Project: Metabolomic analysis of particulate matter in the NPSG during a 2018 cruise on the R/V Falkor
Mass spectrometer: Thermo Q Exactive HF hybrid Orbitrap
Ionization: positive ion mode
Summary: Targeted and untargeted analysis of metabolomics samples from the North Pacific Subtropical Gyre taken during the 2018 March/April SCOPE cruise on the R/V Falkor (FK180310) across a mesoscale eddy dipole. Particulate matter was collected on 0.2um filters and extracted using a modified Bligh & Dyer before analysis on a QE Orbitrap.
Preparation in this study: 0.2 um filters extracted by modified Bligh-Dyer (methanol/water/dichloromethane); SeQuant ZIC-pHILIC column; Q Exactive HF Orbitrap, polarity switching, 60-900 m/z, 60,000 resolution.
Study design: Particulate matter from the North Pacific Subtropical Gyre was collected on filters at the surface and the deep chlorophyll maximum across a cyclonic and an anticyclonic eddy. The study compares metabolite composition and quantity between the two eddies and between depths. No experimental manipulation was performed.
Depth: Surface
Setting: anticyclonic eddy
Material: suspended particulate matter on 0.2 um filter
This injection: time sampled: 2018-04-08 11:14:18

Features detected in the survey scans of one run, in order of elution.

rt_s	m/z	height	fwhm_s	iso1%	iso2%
762	166.098	1.7e5	4	-	-
762	106.087	1.6e5	204	-	-
762	96.081	1.3e5	26	-	-
762	138.055	1.3e5	6	-	-
762	123.092	1.2e5	11	-	-
762	104.082	1.1e5	32	-	-
762	84.056	1.1e5	7	-	-
762	153.102	1.1e5	5	-	-
762	165.114	1.0e5	5	-	-
762	112.051	9.8e4	6	-	-
762	98.060	9.0e4	217	-	-
762	179.997	8.3e4	61	-	-
762	186.160	6.4e4	14	-	-
762	299.149	6.3e4	150	-	-
762	251.128	6.3e4	23	-	-
762	172.116	6.2e4	24	-	-
763	96.958	3.5e5	3	-	-
763	130.086	2.7e5	206	-	-
763	221.023	2.3e5	53	-	-
763	105.043	2.0e5	5	-	-
763	195.974	1.7e5	8	-	-
763	116.107	1.6e5	205	-	-
763	90.092	1.4e5	18	-	-
763	165.030	1.2e5	9	-	-
763	90.055	6.8e4	14	-	-
763	236.953	5.7e4	10	-	-
763	408.259	4.5e4	14	-	-
763	206.078	4.2e4	13	-	-
764	364.197	6.0e4	15	-	-
764	332.170	5.3e4	24	-	-
764	378.249	4.9e4	12	-	-
764	304.212	4.8e4	13	-	-
764	83.050	4.3e4	13	-	-
765	154.123	5.5e4	23	-	-
765	266.160	5.0e4	11	-	-
765	169.046	4.5e4	10	-	-
768	183.036	5.7e4	8	-	-
768	228.159	4.3e4	11	-	-
769	219.989	2.4e5	3	-	-
769	113.071	1.9e5	5	-	-
